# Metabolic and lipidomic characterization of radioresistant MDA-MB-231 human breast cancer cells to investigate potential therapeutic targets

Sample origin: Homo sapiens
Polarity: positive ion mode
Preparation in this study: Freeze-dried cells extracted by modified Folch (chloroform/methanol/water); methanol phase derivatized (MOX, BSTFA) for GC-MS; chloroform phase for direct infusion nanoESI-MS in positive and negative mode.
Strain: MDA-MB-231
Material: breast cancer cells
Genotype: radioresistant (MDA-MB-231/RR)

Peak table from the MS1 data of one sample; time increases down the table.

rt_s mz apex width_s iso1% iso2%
21 808.4 2.3e4 5 - -
21 896.8 2.3e4 4 - -
21 596.6 2.3e4 7 - -
21 721.5 2.0e4 1 - -
21 791.2 1.9e4 4 - -
21 608.2 2.9e4 2 - -
21 703.5 2.8e4 5 - -
21 593.3 2.6e4 5 - -
21 583.2 2.3e4 7 - -
21 630.7 1.9e4 5 - -
21 599.9 1.9e4 7 - -
22 758.3 3.8e4 8 - -
22 825.1 2.4e4 7 - -
22 622.9 2.3e4 3 - -
22 792.8 2.2e4 1 71 -
22 670.7 1.9e4 3 - -
22 986.3 2.5e4 7 - -
22 822.5 2.3e4 2 - -
22 778.2 2.1e4 11 - -
22 616.8 2.0e4 3 - -
22 642.1 1.9e4 1 - -
22 758.2 3.5e4 3 - -
22 504.5 2.1e4 8 - -
22 617.0 2.0e4 5 - -
22 842.7 2.3e4 1 - -
22 641.3 1.9e4 2 - -
22 1044.4 1.9e4 2 - -
22 789.7 2.8e4 10 - -
22 703.4 2.7e4 5 - -
22 606.8 2.6e4 6 - -
22 623.2 2.4e4 10 - -
22 762.2 2.3e4 1 76 -
22 792.4 2.3e4 8 - -
22 794.8 2.0e4 2 - -
22 1036.7 2.9e4 4 - -
22 632.9 2.2e4 8 - -
22 833.7 3.5e4 1 63 -
22 772.8 2.8e4 2 58 -
22 592.4 2.6e4 1 - -
22 703.7 2.1e4 2 - -
